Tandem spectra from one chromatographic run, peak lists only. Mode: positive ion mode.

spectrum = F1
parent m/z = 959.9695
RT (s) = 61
959.966|100
764.103|4
END

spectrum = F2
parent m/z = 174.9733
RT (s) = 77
174.971|12
156.963|18
147.006|10
146.007|60
143.071|6
138.000|9
137.001|58
132.007|6
129.006|5
125.006|9
117.004|18
116.979|5
116.006|85
108.996|7
107.996|15
107.000|100
98.991|8
97.995|71
END

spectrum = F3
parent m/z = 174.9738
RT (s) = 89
174.972|10
156.961|21
154.954|6
146.006|63
145.956|7
137.999|15
137.099|7
137.001|52
134.978|9
129.988|7
125.014|14
117.004|15
116.005|80
107.996|11
107.000|100
106.950|6
98.992|14
97.995|61
END

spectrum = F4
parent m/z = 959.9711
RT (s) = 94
959.961|100
957.988|5
940.995|6
864.597|7
823.602|6
809.571|7
690.980|8
590.228|7
301.171|7
END

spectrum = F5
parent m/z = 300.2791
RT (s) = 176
300.278|100
298.139|5
264.231|3
263.730|4
257.092|2
242.123|2
240.988|4
235.165|3
229.059|2
225.113|2
223.114|3
223.093|7
207.095|2
165.125|3
164.155|3
143.097|2
140.142|10
135.079|2
END

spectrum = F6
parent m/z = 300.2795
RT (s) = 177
300.277|100
297.123|5
278.892|4
274.977|4
269.104|5
261.113|4
242.071|4
238.092|5
229.007|4
227.108|4
225.033|5
223.089|8
165.061|4
161.134|4
151.005|4
140.143|9
139.099|4
109.063|4
END

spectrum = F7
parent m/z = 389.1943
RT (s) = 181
389.193|26
387.179|15
354.209|7
326.981|7
297.133|8
274.011|6
235.093|8
231.130|7
229.083|8
219.097|10
218.084|17
217.081|100
216.848|6
209.019|9
197.913|7
195.098|15
185.089|7
135.117|9
END

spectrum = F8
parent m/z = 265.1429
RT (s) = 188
265.141|100
263.161|11
263.126|78
259.152|8
249.147|10
247.125|18
245.155|9
225.107|9
222.112|7
219.137|8
205.089|9
203.106|7
183.136|16
183.063|7
165.131|8
144.032|8
119.082|7
109.067|8
END

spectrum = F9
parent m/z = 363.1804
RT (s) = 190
363.178|16
361.161|18
345.173|6
281.113|6
265.147|5
256.037|6
224.130|5
205.161|5
198.115|5
194.126|8
193.119|100
190.134|5
147.040|5
146.105|5
139.109|6
133.065|10
109.065|6
93.070|6
END

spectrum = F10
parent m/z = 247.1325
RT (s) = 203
247.130|100
245.109|4
234.114|5
222.120|4
218.037|4
204.110|29
203.142|4
203.103|8
190.099|4
188.057|4
173.013|4
171.148|4
165.125|4
156.071|4
135.073|5
121.064|5
121.026|5
53.931|4
END

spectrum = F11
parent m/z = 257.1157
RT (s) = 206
257.114|34
248.106|17
182.128|10
181.122|100
163.112|20
135.117|11
121.100|7
END

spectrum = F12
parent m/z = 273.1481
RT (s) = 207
273.146|100
271.190|14
271.135|5
246.991|3
233.149|3
232.120|3
220.081|3
217.083|3
210.024|4
193.118|5
193.088|4
181.120|3
163.117|5
153.069|3
148.065|3
133.098|3
117.068|3
109.065|3
END

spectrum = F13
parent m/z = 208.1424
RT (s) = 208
208.139|12
197.056|9
179.142|9
166.132|13
165.127|100
163.113|16
155.071|9
151.073|16
149.137|12
147.116|15
137.060|32
135.117|11
129.024|8
123.117|10
116.964|9
114.854|9
112.083|9
109.070|9
END

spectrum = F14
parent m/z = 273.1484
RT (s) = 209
273.147|100
271.190|12
271.121|2
264.129|2
257.121|2
255.176|2
255.138|2
255.092|2
253.120|2
243.096|2
234.953|3
231.111|2
227.198|2
215.105|2
203.104|2
195.099|3
188.079|2
111.051|2
END

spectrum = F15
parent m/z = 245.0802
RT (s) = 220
245.079|100
243.137|7
243.099|6
233.073|7
227.147|7
221.114|11
217.121|6
210.151|6
204.107|17
203.104|65
202.133|6
196.912|6
181.081|7
171.122|12
169.162|6
145.100|7
135.019|5
107.083|6
END

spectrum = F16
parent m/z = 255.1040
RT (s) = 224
255.103|100
253.116|10
241.056|11
233.152|10
219.185|12
218.752|9
216.071|15
215.041|11
198.068|10
197.038|12
195.098|33
193.085|10
151.076|12
149.027|11
123.113|12
109.067|9
97.070|10
76.022|13
END

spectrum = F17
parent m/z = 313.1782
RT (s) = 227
313.176|100
311.164|12
311.104|6
273.144|6
267.003|6
261.149|5
259.072|5
255.137|5
248.090|6
246.087|8
245.079|38
227.099|5
211.067|6
203.104|10
196.028|5
188.038|5
155.160|5
137.060|6
END

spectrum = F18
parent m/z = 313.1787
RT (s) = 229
313.177|100
280.284|6
259.070|8
257.118|6
246.089|5
245.077|18
239.091|6
235.046|6
233.112|6
231.102|5
213.072|5
211.055|6
183.133|5
183.012|5
178.067|6
174.900|6
163.111|6
135.080|5
END

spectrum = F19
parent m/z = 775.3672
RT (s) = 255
773.393|6
698.803|7
674.774|5
656.351|5
554.819|5
512.252|7
511.892|6
509.265|11
490.011|5
454.166|8
453.168|8
439.203|18
438.290|6
438.197|34
437.194|100
357.860|6
309.182|5
280.073|8
END

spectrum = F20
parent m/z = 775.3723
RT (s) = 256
772.403|7
752.729|7
691.190|6
623.089|7
513.789|7
456.240|7
446.229|7
439.197|13
438.194|41
437.193|100
407.173|6
313.183|8
261.145|7
253.027|7
163.106|6
140.960|7
113.096|8
107.091|8
END

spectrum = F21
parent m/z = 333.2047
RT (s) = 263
333.203|100
331.225|7
331.187|22
313.026|8
290.935|8
289.870|7
282.902|7
272.931|7
268.253|7
267.178|7
251.099|6
241.096|7
233.946|9
197.127|7
189.157|9
179.902|8
178.953|7
127.111|7
END

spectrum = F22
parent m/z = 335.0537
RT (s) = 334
335.052|100
333.194|9
333.053|17
293.085|8
286.960|10
277.110|8
272.120|9
256.054|29
252.008|8
238.154|8
230.048|10
223.939|8
193.160|7
192.099|7
186.195|7
183.166|8
179.107|8
52.949|8
END

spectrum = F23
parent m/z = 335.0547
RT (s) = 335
335.053|100
333.190|6
333.053|25
323.224|5
303.174|5
291.203|6
289.179|6
276.941|6
257.066|5
252.979|5
222.156|5
218.013|7
204.079|6
180.052|6
165.092|6
149.094|5
145.102|7
139.073|5
END

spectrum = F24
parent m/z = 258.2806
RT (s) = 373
258.280|100
256.299|21
256.261|14
236.005|9
217.925|7
214.912|7
209.174|6
198.931|6
195.190|7
195.081|10
189.163|7
184.126|6
170.108|6
157.097|8
149.065|6
145.109|7
125.102|9
119.088|6
END

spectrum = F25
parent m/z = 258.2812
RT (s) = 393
258.277|100
256.299|61
256.263|8
255.862|7
240.275|10
237.954|10
234.949|7
177.041|7
175.147|8
171.117|11
158.996|8
153.133|8
146.062|8
107.089|8
105.072|8
END

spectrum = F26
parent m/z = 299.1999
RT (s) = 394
299.198|100
297.182|15
296.735|3
273.049|3
270.153|4
261.041|3
257.245|4
227.057|4
220.938|3
209.105|4
199.063|3
186.121|4
184.004|3
183.122|3
143.087|3
122.066|3
119.096|4
112.118|4
END

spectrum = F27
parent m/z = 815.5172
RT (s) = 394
815.505|100
793.382|8
636.303|8
560.308|11
543.012|9
521.228|8
493.162|9
474.265|8
416.275|10
401.187|8
316.199|9
302.142|12
295.108|9
219.105|10
191.146|10
176.126|8
151.074|10
125.062|12
END

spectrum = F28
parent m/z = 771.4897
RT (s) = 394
771.486|100
769.426|7
769.373|8
697.409|7
578.157|9
537.110|7
524.846|9
512.972|7
493.206|7
456.831|7
370.181|9
315.193|7
315.039|13
226.956|9
195.006|7
177.022|7
175.039|7
150.104|9
END

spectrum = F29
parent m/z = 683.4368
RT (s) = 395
683.436|100
681.398|8
578.995|9
571.239|9
491.281|8
375.249|8
371.212|9
345.168|9
299.200|13
276.117|7
266.167|8
259.091|7
257.127|9
238.117|7
185.102|8
172.087|7
153.055|7
111.122|8
END

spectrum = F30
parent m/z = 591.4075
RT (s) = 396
511.150|8
457.290|11
443.676|9
401.226|8
371.242|8
371.173|8
343.687|10
335.140|9
316.196|13
315.193|63
300.200|45
299.277|11
299.198|100
254.145|11
246.741|9
243.096|8
181.869|10
105.930|7
END

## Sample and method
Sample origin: Cyanobacteria
Mass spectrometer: maXis
Preparation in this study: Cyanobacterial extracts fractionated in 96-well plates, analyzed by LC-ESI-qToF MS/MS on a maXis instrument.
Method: LC-ESI-qToF MS/MS, maXis
Study: Cyanobacteria
